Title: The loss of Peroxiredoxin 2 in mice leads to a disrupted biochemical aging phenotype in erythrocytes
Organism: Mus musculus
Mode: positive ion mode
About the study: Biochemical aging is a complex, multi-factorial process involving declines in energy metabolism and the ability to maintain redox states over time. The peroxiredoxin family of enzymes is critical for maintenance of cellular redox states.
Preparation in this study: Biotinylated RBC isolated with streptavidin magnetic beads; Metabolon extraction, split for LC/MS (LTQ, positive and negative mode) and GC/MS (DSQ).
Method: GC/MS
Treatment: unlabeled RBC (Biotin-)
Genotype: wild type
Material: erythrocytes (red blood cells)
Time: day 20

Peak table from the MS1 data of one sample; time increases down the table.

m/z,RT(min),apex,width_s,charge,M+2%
59.1,6.92,2.3e5,2,-,-
240.2,6.92,2.2e5,1,-,-
114.1,6.92,1.4e5,1,-,-
76.1,6.92,1.3e5,1,-,-
132.1,6.92,1.3e5,1,-,-
71.2,6.92,1.0e5,1,-,-
85.9,6.92,9.4e4,1,-,-
58.1,6.92,8.9e4,2,-,-
131.2,6.92,8.8e4,1,-,-
55.1,6.92,8.4e4,3,-,-
222.1,6.92,6.6e4,2,-,-
255.3,6.92,2.2e5,1,-,-
112.9,6.92,1.6e5,1,-,-
187.7,6.92,8.8e4,2,-,-
182.2,6.92,7.9e4,2,-,-
167.3,6.92,6.4e4,1,-,-
254.7,6.92,9.1e4,2,-,-
98.0,6.92,7.3e4,1,-,-
280.8,6.93,6.5e4,3,-,-
215.3,6.94,1.3e5,1,-,-
209.2,6.94,8.6e4,3,-,-
117.0,6.94,7.2e4,2,-,-
206.2,6.95,8.8e4,4,-,-
193.1,6.95,7.9e4,5,-,-
221.0,6.96,9.9e4,3,-,-
191.1,6.96,1.0e5,2,-,-
120.1,6.96,7.2e4,2,-,-
222.3,6.96,6.7e4,1,-,-
281.2,6.97,1.0e5,2,-,-
206.4,7.02,7.9e4,1,-,-
192.2,7.02,6.8e4,1,-,-
74.3,7.04,2.1e5,2,-,-
69.0,7.04,1.8e5,3,-,-
172.2,7.04,1.8e5,1,1,23
58.1,7.04,1.0e5,1,-,-
215.3,7.04,1.0e5,1,-,-
98.1,7.04,8.2e4,2,-,-
115.1,7.04,7.8e4,1,-,-
117.1,7.04,1.7e5,1,-,-
126.1,7.04,1.3e5,1,-,-
100.1,7.04,1.2e5,1,-,-
96.0,7.04,8.5e4,2,-,-
59.1,7.04,8.2e4,2,-,-
69.2,7.05,1.1e5,2,-,-
130.2,7.05,8.4e4,2,-,-
281.5,7.05,7.4e4,1,-,-
281.1,7.05,9.9e4,3,-,-
86.2,7.05,9.6e4,2,-,-
70.1,7.05,6.7e4,2,-,-
133.0,7.06,8.0e4,3,-,-
282.3,7.06,7.4e4,1,-,-
206.3,7.08,1.0e5,1,-,-
99.1,7.08,9.3e4,2,-,-
155.2,7.08,7.7e4,1,-,-
208.1,7.09,1.5e5,10,-,-
263.2,7.09,7.2e4,1,-,-
56.1,7.10,2.4e5,2,-,-
281.1,7.10,1.2e5,3,-,-
110.1,7.10,9.4e4,2,-,-
68.2,7.10,8.8e4,2,-,-
55.1,7.10,7.8e4,3,-,-
82.3,7.10,6.6e4,1,-,-
77.1,7.10,2.5e5,2,-,-
111.2,7.10,1.9e5,1,-,-
54.1,7.10,7.5e4,2,-,-
84.2,7.10,7.0e4,2,-,-
296.2,7.11,9.7e4,2,-,-
217.1,7.11,7.3e4,2,-,-
292.3,7.11,2.8e5,1,1,24
220.2,7.11,2.2e5,2,-,-
131.1,7.11,1.3e5,2,-,-
203.2,7.11,1.3e5,1,-,-
133.2,7.11,1.2e5,1,-,-
118.1,7.11,1.1e5,1,-,-
102.1,7.11,1.1e5,1,-,-
205.3,7.11,9.4e4,1,-,-
132.0,7.11,8.8e4,2,-,-
129.1,7.11,8.3e4,1,-,-
204.2,7.11,7.5e4,1,-,-
193.1,7.11,6.8e4,2,-,-
130.1,7.11,6.4e4,1,-,-
57.1,7.12,2.3e5,1,-,-
101.2,7.12,1.8e5,1,-,-
221.2,7.12,1.6e5,1,-,-
116.3,7.12,1.4e5,1,-,-
148.1,7.12,1.3e5,3,-,-
202.3,7.12,1.3e5,1,-,-
146.3,7.12,1.1e5,2,-,-
128.2,7.12,1.1e5,1,-,-
99.9,7.12,1.1e5,2,-,-
100.7,7.12,1.0e5,2,-,-
149.2,7.12,9.3e4,1,-,-
132.4,7.12,8.0e4,1,-,-
290.2,7.12,7.9e4,1,-,-
115.1,7.12,7.6e4,1,-,-
59.1,7.12,7.4e4,2,-,-
293.0,7.12,7.3e4,1,-,-
58.1,7.12,1.2e5,2,-,-
209.1,7.12,7.4e4,5,-,-
282.2,7.12,6.7e4,3,-,-
86.4,7.13,1.4e5,2,-,-
191.2,7.14,8.7e4,2,-,-
192.2,7.14,6.5e4,4,-,-
72.2,7.15,1.8e5,1,-,-
206.5,7.16,1.0e5,2,-,-
282.2,7.17,8.9e4,1,-,-
70.2,7.17,7.8e4,1,-,-
149.1,7.18,6.6e4,2,-,-
86.1,7.20,2.7e5,2,-,-
86.2,7.21,1.8e5,1,-,-
281.1,7.24,1.5e5,3,-,-
74.1,7.24,1.3e5,2,-,-
140.0,7.24,1.1e5,1,-,-
253.0,7.24,7.0e4,1,-,-
120.0,7.24,6.5e4,5,-,-
125.0,7.25,1.6e5,1,-,-
69.0,7.25,1.6e5,2,-,-
56.1,7.25,1.5e5,1,-,-
96.2,7.25,1.4e5,1,-,-
146.4,7.25,1.4e5,2,-,-
97.2,7.25,1.2e5,1,-,-
68.1,7.25,7.5e4,1,-,-
55.2,7.25,7.3e4,2,-,-
104.0,7.25,7.1e4,1,-,-
97.0,7.25,1.1e5,1,-,-
213.4,7.25,8.4e4,1,1,-
81.1,7.25,7.7e4,1,-,-
206.4,7.25,7.6e4,1,-,-
72.3,7.26,2.2e5,2,-,-
267.3,7.26,1.1e5,2,-,-
112.1,7.26,8.6e4,1,-,-
191.1,7.27,1.1e5,1,-,-
58.2,7.28,1.1e5,2,-,-
373.2,7.30,8.1e4,2,-,-
72.0,7.31,1.1e5,5,-,-
66.0,7.31,6.7e4,1,-,-
269.1,7.33,7.6e4,1,1,-
205.8,7.33,7.3e4,2,-,-
66.3,7.34,1.1e5,1,-,-
208.1,7.35,1.4e5,1,-,-
85.6,7.36,1.1e5,2,-,-
86.1,7.36,1.5e5,2,-,-
244.2,7.39,2.1e5,1,-,-
96.1,7.41,9.1e4,2,-,-
206.4,7.41,8.7e4,2,-,-
133.2,7.41,6.8e4,2,-,-
72.2,7.41,1.1e5,2,-,-
56.1,7.41,9.4e4,1,-,-
191.1,7.41,7.8e4,1,-,-
149.1,7.41,7.3e4,1,-,-
125.0,7.42,7.4e4,2,-,-
146.3,7.44,7.6e4,2,-,-
208.1,7.45,1.2e5,4,-,-
78.1,7.45,6.7e4,1,-,-
248.1,7.46,7.3e4,1,-,-
206.3,7.46,1.0e5,3,-,-
133.1,7.46,7.9e4,3,-,-
66.1,7.46,7.4e4,2,-,-
74.3,7.48,8.1e4,2,-,-
241.2,7.50,9.8e4,1,-,-
146.2,7.50,6.6e4,2,-,-
59.1,7.51,7.7e4,2,-,-
206.3,7.52,9.6e4,3,-,-
209.1,7.53,8.4e4,5,1,-
205.4,7.53,8.2e4,1,-,-
146.3,7.53,7.6e4,2,-,-
120.2,7.55,6.9e4,1,-,-
146.3,7.58,9.6e4,2,-,-
96.2,7.59,7.5e4,2,-,-
209.2,7.60,1.4e5,1,-,-
232.1,7.61,7.1e4,1,-,-
146.8,7.62,2.0e5,2,-,-
86.0,7.62,7.2e4,2,-,-
133.1,7.65,9.7e4,2,-,-
252.0,7.65,7.8e4,1,-,-
209.2,7.65,6.8e4,2,-,-
149.2,7.66,8.7e4,2,-,-
72.2,7.66,1.3e5,4,-,-
146.2,7.66,1.2e5,2,-,-
208.1,7.67,1.3e5,5,-,-
188.2,7.67,1.0e5,1,-,-
206.4,7.67,9.2e4,1,-,-
229.1,7.67,6.5e4,2,-,-
230.2,7.68,1.7e5,1,-,-
162.9,7.68,1.5e5,1,-,-
209.0,7.69,6.8e4,8,-,-
163.2,7.69,1.2e5,1,-,-
191.1,7.69,6.5e4,4,-,-
70.0,7.70,6.4e4,1,-,-
77.2,7.70,1.1e5,4,-,-
72.8,7.71,3.0e5,1,-,-
221.2,7.71,7.0e4,2,-,-
280.8,7.73,8.5e4,2,-,-
56.2,7.74,8.1e4,1,-,-
198.1,7.74,8.0e4,2,-,-
213.3,7.74,7.4e4,1,-,-
124.1,7.74,7.2e4,1,-,-
71.0,7.75,2.9e5,1,-,-
58.1,7.75,2.2e5,1,-,-
70.2,7.75,1.0e5,1,-,-
184.2,7.75,9.1e4,1,-,-
327.2,7.75,8.0e4,2,1,11
281.1,7.76,2.9e5,1,1,19
77.2,7.76,1.2e5,2,-,-
221.1,7.76,1.1e5,1,-,-
327.0,7.76,8.0e4,2,1,11
59.1,7.76,7.6e4,3,-,-
206.5,7.77,1.0e5,3,-,-
96.1,7.77,7.3e4,1,-,-
209.2,7.78,8.2e4,3,-,-
281.4,7.80,7.8e4,2,-,-
146.3,7.81,1.2e5,4,-,-
150.2,7.81,8.9e4,1,-,-
177.3,7.81,7.7e4,1,-,-
58.2,7.81,6.5e4,2,-,-
265.2,7.82,1.6e5,2,-,-
131.1,7.82,8.3e4,3,-,-
251.2,7.83,6.7e4,1,-,-
133.2,7.83,2.5e5,2,-,-
89.3,7.83,1.2e5,2,-,-
51.1,7.83,1.0e5,2,-,-
106.0,7.83,6.7e4,1,-,-
116.1,7.83,6.6e4,1,-,-
77.1,7.83,3.0e5,1,-,-
78.1,7.83,2.8e5,1,-,-
191.2,7.83,2.2e5,1,1,23
285.1,7.83,2.2e5,2,1,13
280.3,7.83,2.0e5,1,-,-
55.2,7.83,1.8e5,1,-,-
104.0,7.83,1.6e5,2,-,-
103.1,7.83,1.5e5,1,-,-
56.2,7.83,1.2e5,2,-,-
59.1,7.83,1.2e5,2,-,-
117.1,7.83,1.1e5,2,-,-
145.7,7.83,9.9e4,2,-,-
70.1,7.83,9.3e4,2,-,-
308.0,7.83,9.3e4,1,-,-
167.7,7.83,7.4e4,1,-,-
269.1,7.83,7.0e4,2,-,-
284.1,7.83,7.0e4,1,-,-
90.0,7.84,2.9e5,1,-,-
189.5,7.84,2.2e5,1,-,-
369.1,7.84,1.7e5,1,1,-
104.6,7.84,1.7e5,1,-,-
56.1,7.84,1.6e5,2,-,-
168.2,7.84,1.5e5,1,-,-
69.0,7.84,1.3e5,5,-,-
221.2,7.84,1.3e5,1,-,-
79.2,7.84,9.8e4,2,-,-
209.1,7.84,9.6e4,2,-,-
119.1,7.84,9.4e4,2,-,-
115.2,7.84,8.9e4,1,-,-
132.4,7.84,8.0e4,1,-,-
71.2,7.84,7.7e4,3,-,-
267.1,7.84,7.7e4,2,-,-
193.1,7.84,7.4e4,6,-,-
134.0,7.84,7.3e4,2,-,-
249.1,7.84,6.8e4,2,-,-
132.9,7.84,1.5e5,2,-,-
72.0,7.84,1.4e5,2,-,-
76.2,7.84,9.6e4,2,-,-
170.2,7.87,2.1e5,1,-,-
245.1,7.88,1.9e5,1,1,19
146.2,7.88,1.4e5,1,-,-
76.6,7.88,1.0e5,2,-,-
175.2,7.88,8.2e4,1,-,-
233.2,7.89,2.9e5,1,-,-
189.3,7.89,2.1e5,1,-,-
133.1,7.89,1.7e5,2,1,-
190.2,7.89,1.5e5,1,-,-
55.1,7.89,1.2e5,1,-,-
71.7,7.89,9.2e4,1,-,-
101.1,7.89,8.1e4,1,-,-
221.2,7.89,8.0e4,2,-,-
192.1,7.89,7.4e4,2,-,-
132.1,7.89,6.7e4,2,-,-
72.2,7.89,1.6e5,2,-,-
188.6,7.89,6.6e4,2,-,-
281.1,7.91,1.2e5,4,1,16
209.1,7.91,8.9e4,3,-,-
206.4,7.91,7.0e4,2,-,-
86.2,7.91,6.6e4,2,-,-
76.7,7.94,1.5e5,2,-,-
188.3,7.96,6.8e4,1,-,-
72.5,7.97,1.7e5,1,-,-
69.1,7.97,1.1e5,3,-,-
206.4,7.98,6.5e4,2,-,-
191.1,7.99,1.1e5,1,-,-
146.5,8.03,1.5e5,3,-,-
131.0,8.07,7.0e4,2,-,-
188.2,8.08,7.1e4,1,-,-
78.1,8.08,6.9e4,2,-,-
180.1,8.08,2.2e5,1,1,-
148.1,8.08,1.9e5,1,-,-
146.2,8.08,1.4e5,1,-,-
193.2,8.08,1.4e5,2,-,-
103.0,8.08,1.2e5,2,-,-
76.1,8.08,1.2e5,2,-,-
86.1,8.08,1.1e5,2,-,-
71.4,8.08,9.4e4,1,-,-
199.3,8.08,9.4e4,1,-,-
59.1,8.08,9.2e4,2,-,-
91.1,8.08,8.7e4,1,-,-
117.2,8.08,7.3e4,1,-,-
70.1,8.08,6.7e4,1,-,-
72.2,8.08,3.2e5,2,-,-
208.1,8.08,1.4e5,8,-,-
271.2,8.08,1.1e5,1,-,-
104.0,8.08,1.0e5,1,-,-
206.2,8.08,8.2e4,2,-,-
64.9,8.08,7.2e4,1,-,-
102.2,8.08,6.6e4,1,-,-
159.8,8.09,7.2e4,1,-,-
281.2,8.10,1.2e5,4,-,-
131.0,8.12,1.5e5,1,-,-
203.0,8.12,8.6e4,2,-,-
98.9,8.12,8.0e4,2,-,-
163.0,8.12,6.7e4,1,-,-
119.6,8.12,6.4e4,2,-,-
72.2,8.12,2.9e5,2,-,-
188.2,8.12,2.2e5,1,-,-
59.1,8.12,1.9e5,1,1,-
117.0,8.12,1.8e5,1,-,-
216.2,8.12,1.7e5,1,-,-
132.9,8.12,1.5e5,2,-,-
229.7,8.12,1.2e5,1,-,-
149.1,8.12,1.2e5,3,-,-
71.2,8.12,9.8e4,3,-,-
189.2,8.12,9.2e4,1,-,-
142.2,8.12,9.0e4,2,-,-
119.0,8.12,7.7e4,2,-,-
116.0,8.12,7.1e4,1,-,-
292.2,8.12,7.1e4,1,-,-
66.1,8.12,7.0e4,3,-,-
174.2,8.12,6.7e4,1,-,-
307.3,8.12,6.4e4,1,-,-
99.5,8.13,1.3e5,2,-,-
217.3,8.13,1.2e5,1,-,-
130.1,8.13,1.1e5,1,-,-
146.1,8.13,1.0e5,3,-,-
306.2,8.13,9.5e4,1,-,-
132.1,8.13,9.3e4,1,-,-
201.4,8.13,8.0e4,2,-,-
144.2,8.13,6.8e4,1,-,-
70.1,8.13,1.1e5,1,-,-
145.2,8.13,7.5e4,1,-,-
176.1,8.14,9.5e4,1,-,-
154.2,8.15,1.8e5,2,-,-
65.9,8.15,6.5e4,2,-,-
230.1,8.15,3.2e5,2,-,-
133.2,8.15,1.2e5,3,-,-
229.2,8.15,1.1e5,1,-,-
59.1,8.15,1.0e5,2,-,-
228.1,8.15,1.0e5,1,-,-
121.3,8.15,7.9e4,2,-,-
55.1,8.15,7.2e4,1,-,-
96.0,8.15,6.7e4,3,-,-
131.1,8.16,1.6e5,1,-,-
58.1,8.16,1.5e5,1,-,-
121.7,8.16,7.4e4,2,-,-
140.0,8.16,8.9e4,2,-,-
209.1,8.17,7.0e4,3,-,-
96.1,8.19,8.7e4,1,-,-
74.2,8.20,1.1e5,1,-,-
72.5,8.20,1.7e5,2,-,-
206.4,8.21,9.6e4,2,-,-
77.1,8.22,1.4e5,4,-,-
314.2,8.22,2.3e5,1,1,-
171.3,8.23,1.2e5,1,1,-
447.2,8.24,1.0e5,1,1,21
72.5,8.26,1.6e5,3,-,-
191.1,8.27,7.0e4,2,-,-
76.1,8.29,6.6e4,5,-,-
280.8,8.29,6.9e4,2,-,-
221.1,8.30,1.7e5,2,-,-
295.1,8.30,9.2e4,1,1,-
86.1,8.30,8.5e4,2,-,-
263.2,8.30,1.9e5,1,1,-
206.4,8.30,1.1e5,3,-,-
135.0,8.31,6.6e4,2,-,-
148.2,8.33,1.1e5,2,-,-
191.1,8.33,6.8e4,5,-,-
56.1,8.35,6.7e4,2,-,-
69.0,8.36,9.0e4,3,-,-
329.3,8.39,6.6e4,1,1,-
208.1,8.39,1.5e5,4,-,-
100.3,8.39,1.0e5,1,-,-
114.5,8.39,8.6e4,2,-,-
206.1,8.39,8.5e4,2,-,-
143.1,8.39,7.8e4,2,-,-
115.2,8.40,2.7e5,1,-,-
72.3,8.40,1.2e5,3,-,-
117.2,8.40,8.0e4,2,-,-
133.3,8.40,6.5e4,2,-,-
281.2,8.40,8.5e4,4,-,-
99.8,8.40,7.1e4,1,-,-
148.1,8.40,9.6e4,4,-,-
133.0,8.44,7.8e4,1,-,-
290.4,8.46,6.6e4,2,-,-
148.1,8.47,1.0e5,3,-,-
